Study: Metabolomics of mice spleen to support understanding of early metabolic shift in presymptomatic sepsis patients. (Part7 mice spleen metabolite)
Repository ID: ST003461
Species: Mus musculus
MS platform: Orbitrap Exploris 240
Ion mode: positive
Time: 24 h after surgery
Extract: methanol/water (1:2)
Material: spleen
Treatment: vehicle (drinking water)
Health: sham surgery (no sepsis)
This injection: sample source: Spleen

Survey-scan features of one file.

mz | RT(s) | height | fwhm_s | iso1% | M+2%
228.232 | 630 | 4.2e5 | 7 | - | -
688.521 | 631 | 3.1e5 | 5 | 36 | -
682.487 | 634 | 2.9e5 | 80 | - | -
600.468 | 635 | 5.1e5 | 6 | 35 | -
493.281 | 635 | 2.7e5 | 5 | - | -
488.325 | 636 | 9.3e5 | 5 | 20 | -
408.368 | 636 | 6.2e5 | 5 | 25 | -
515.263 | 636 | 3.0e5 | 5 | - | -
250.086 | 636 | 2.8e5 | 5 | - | -
556.442 | 636 | 5.6e5 | 5 | 31 | -
379.238 | 636 | 4.2e5 | 5 | 30 | -
546.355 | 637 | 2.1e5 | 4 | - | -
513.418 | 637 | 2.0e5 | 7 | - | -
325.235 | 638 | 1.6e6 | 5 | 19 | -
172.133 | 638 | 7.9e5 | 7 | 11 | -
194.115 | 638 | 7.0e5 | 6 | - | -
155.107 | 638 | 5.2e5 | 7 | - | -
173.117 | 638 | 2.4e5 | 9 | - | -
188.128 | 638 | 2.3e5 | 6 | - | -
303.253 | 639 | 7.8e5 | 5 | 13 | -
285.242 | 639 | 6.6e5 | 5 | 17 | -
503.822 | 640 | 2.6e5 | 7 | - | -
727.450 | 642 | 2.6e5 | 5 | 67 | -
452.395 | 643 | 7.4e5 | 5 | 28 | -
532.351 | 644 | 7.9e5 | 5 | 25 | -
705.437 | 644 | 2.6e5 | 6 | 91 | -
683.424 | 645 | 4.1e5 | 5 | 75 | -
644.494 | 645 | 4.0e5 | 5 | - | -
368.425 | 645 | 3.4e5 | 78 | - | -
87.084 | 646 | 2.0e5 | 10 | - | -
661.411 | 648 | 5.1e5 | 6 | 78 | -
639.398 | 650 | 6.3e5 | 6 | 76 | -
512.416 | 650 | 5.9e5 | 5 | - | -
496.421 | 650 | 7.8e5 | 5 | 27 | -
576.378 | 650 | 4.1e5 | 5 | 30 | -
617.385 | 651 | 7.3e5 | 5 | 76 | -
468.389 | 651 | 5.1e5 | 6 | 27 | -
595.371 | 652 | 8.4e5 | 6 | 77 | -
424.363 | 654 | 3.3e5 | 7 | - | -
573.358 | 655 | 1.0e6 | 6 | 67 | -
336.326 | 655 | 3.2e5 | 16 | 25 | -
551.345 | 657 | 9.5e5 | 6 | 68 | -
540.447 | 657 | 4.7e5 | 5 | 26 | -
620.404 | 657 | 2.1e5 | 5 | - | -
399.359 | 658 | 4.6e5 | 5 | 25 | -
529.332 | 659 | 8.9e5 | 5 | 63 | -
584.437 | 659 | 2.3e5 | 6 | - | -
660.308 | 660 | 8.6e5 | 113 | - | -
732.547 | 660 | 3.0e5 | 5 | 48 | -
507.319 | 661 | 6.2e5 | 6 | 60 | -
688.521 | 661 | 4.7e5 | 5 | 41 | -
540.411 | 661 | 2.1e5 | 7 | 35 | -
253.214 | 662 | 7.2e5 | 5 | 15 | -
255.232 | 662 | 3.9e5 | 7 | - | -
584.473 | 662 | 2.2e5 | 5 | - | -
952.578 | 663 | 2.5e5 | 6 | 72 | -
644.494 | 663 | 5.6e5 | 5 | 43 | -
485.306 | 663 | 3.5e5 | 6 | 25 | -
496.385 | 664 | 2.3e5 | 6 | - | -
522.355 | 665 | 2.4e5 | 9 | 31 | -
600.468 | 665 | 7.3e5 | 5 | 32 | -
908.552 | 665 | 3.1e5 | 6 | 67 | -
661.311 | 666 | 2.7e5 | 99 | - | -
556.442 | 667 | 9.4e5 | 5 | 30 | -
413.266 | 667 | 1.0e6 | 12 | 27 | -
864.525 | 667 | 4.2e5 | 7 | 66 | -
512.416 | 669 | 1.1e6 | 5 | 33 | -
71.086 | 669 | 2.6e5 | 18 | - | -
628.463 | 669 | 2.3e5 | 6 | - | -
468.389 | 671 | 1.2e6 | 5 | 31 | -
820.500 | 671 | 4.4e5 | 6 | 54 | -
292.285 | 671 | 3.6e5 | 5 | - | -
682.290 | 672 | 2.2e6 | 117 | 30 | 6
654.332 | 672 | 1.8e6 | 5 | 36 | 10
677.335 | 672 | 1.5e6 | 118 | 31 | -
424.363 | 672 | 1.4e6 | 5 | 25 | 6
659.287 | 672 | 3.2e5 | 5 | - | -
637.305 | 672 | 2.8e5 | 6 | 42 | -
363.311 | 673 | 5.8e5 | 5 | 22 | -
380.337 | 673 | 9.1e5 | 5 | 22 | -
776.473 | 673 | 4.4e5 | 6 | 57 | -
319.284 | 674 | 9.9e5 | 5 | 21 | -
336.311 | 674 | 6.7e5 | 5 | 23 | -
732.448 | 675 | 4.3e5 | 6 | 51 | -
540.411 | 675 | 2.4e5 | 5 | - | -
269.248 | 676 | 3.3e5 | 7 | - | -
688.421 | 678 | 3.2e5 | 6 | 50 | -
280.263 | 679 | 2.3e5 | 5 | - | -
699.267 | 679 | 3.0e5 | 107 | - | -
644.395 | 680 | 2.7e5 | 5 | 58 | -
746.563 | 683 | 2.8e5 | 9 | 48 | -
702.536 | 687 | 4.3e5 | 9 | 43 | -
658.510 | 688 | 5.7e5 | 8 | - | -
659.513 | 690 | 2.2e5 | 8 | - | -
614.484 | 691 | 7.5e5 | 9 | 37 | 9
548.452 | 691 | 2.1e5 | 27 | 35 | -
570.458 | 692 | 9.1e5 | 9 | 32 | -
553.408 | 692 | 4.7e5 | 24 | - | -
526.431 | 694 | 9.3e5 | 9 | 30 | -
482.405 | 697 | 8.4e5 | 9 | 28 | -
438.379 | 698 | 5.7e5 | 9 | 33 | -
371.363 | 698 | 2.8e5 | 5 | - | -
255.232 | 700 | 4.3e5 | 7 | 20 | -
272.258 | 700 | 2.2e5 | 7 | - | -
427.378 | 700 | 2.5e5 | 34 | 29 | -
315.253 | 701 | 4.8e5 | 6 | - | -
371.316 | 704 | 1.2e6 | 12 | 24 | -
393.298 | 704 | 3.0e5 | 11 | 25 | -
702.537 | 705 | 3.7e5 | 7 | - | -
554.176 | 705 | 5.0e5 | 5 | 52 | 36
371.101 | 705 | 3.4e5 | 5 | 28 | -
615.487 | 709 | 2.6e5 | 7 | - | -
369.384 | 709 | 2.4e5 | 8 | - | -
430.389 | 711 | 6.8e5 | 6 | 29 | -
440.410 | 715 | 8.9e5 | 6 | 31 | -
526.431 | 715 | 7.9e5 | 8 | 30 | -
377.229 | 715 | 2.3e5 | 5 | - | -
482.405 | 717 | 7.3e5 | 8 | 28 | -
642.479 | 719 | 2.3e5 | 9 | 51 | -
300.290 | 719 | 3.5e5 | 7 | 24 | -
394.353 | 720 | 2.5e5 | 18 | 22 | -
598.452 | 721 | 3.2e5 | 9 | 30 | -
388.394 | 721 | 2.4e5 | 7 | 37 | -
554.429 | 725 | 2.6e5 | 9 | 47 | 25
510.400 | 729 | 2.6e5 | 9 | 35 | -
278.245 | 731 | 8.8e5 | 6 | 19 | -
614.484 | 734 | 2.1e5 | 7 | 41 | -
570.458 | 736 | 2.5e5 | 7 | 43 | -
642.479 | 738 | 2.1e5 | 8 | 34 | -
526.431 | 739 | 2.7e5 | 9 | 36 | -
482.405 | 742 | 3.3e5 | 7 | 22 | -
385.379 | 744 | 2.2e5 | 7 | - | -
353.266 | 745 | 1.0e6 | 7 | 18 | -
87.078 | 745 | 3.7e5 | 9 | - | -
289.274 | 746 | 3.0e5 | 12 | 22 | -
438.379 | 746 | 2.8e5 | 8 | - | -
439.378 | 746 | 2.3e5 | 22 | - | -
479.371 | 746 | 3.7e5 | 28 | 30 | -
394.353 | 746 | 2.1e5 | 9 | - | -
333.300 | 747 | 2.4e5 | 11 | - | -
554.428 | 747 | 2.3e5 | 7 | 27 | -
427.303 | 747 | 2.2e5 | 7 | - | -
348.275 | 750 | 2.4e5 | 7 | - | -
672.526 | 760 | 2.2e5 | 12 | 48 | -
87.084 | 762 | 2.0e5 | 9 | - | -
628.499 | 763 | 2.9e5 | 12 | 41 | -
584.473 | 765 | 3.8e5 | 13 | 34 | -
540.447 | 769 | 4.5e5 | 13 | 33 | -
496.421 | 773 | 4.1e5 | 13 | 37 | -
304.261 | 775 | 3.0e5 | 6 | - | -
282.279 | 775 | 1.0e6 | 7 | 23 | -
87.083 | 776 | 4.1e5 | 6 | - | -
452.394 | 777 | 3.2e5 | 14 | 29 | -
348.311 | 781 | 1.9e6 | 6 | 20 | -
369.240 | 781 | 1.5e6 | 7 | 23 | -
683.543 | 781 | 4.4e5 | 5 | 48 | -
362.326 | 781 | 4.3e5 | 7 | 24 | -
239.237 | 781 | 3.2e5 | 6 | - | -
374.307 | 781 | 3.0e5 | 7 | - | -
496.421 | 790 | 2.4e5 | 7 | 35 | -
628.499 | 792 | 2.1e5 | 9 | 41 | -
584.473 | 797 | 2.7e5 | 11 | 32 | -
540.447 | 799 | 3.0e5 | 10 | - | -
496.421 | 804 | 2.9e5 | 11 | 29 | -
452.395 | 807 | 2.3e5 | 10 | 28 | -
87.083 | 821 | 4.5e5 | 3 | - | -
366.373 | 824 | 2.5e5 | 32 | 29 | -
584.473 | 830 | 2.4e5 | 7 | 29 | -
540.447 | 834 | 2.8e5 | 8 | - | -
496.421 | 838 | 3.4e5 | 7 | 32 | -
632.277 | 842 | 2.5e5 | 47 | - | -
649.303 | 842 | 3.2e5 | 51 | - | -
452.395 | 842 | 2.9e5 | 8 | - | -
670.233 | 843 | 2.5e5 | 49 | 35 | -
303.289 | 844 | 2.4e5 | 8 | - | -
654.259 | 850 | 6.3e5 | 47 | - | -
97.076 | 874 | 1.2e6 | 63 | - | -
412.378 | 889 | 2.7e5 | 8 | 30 | -
628.194 | 896 | 3.4e5 | 7 | 59 | -
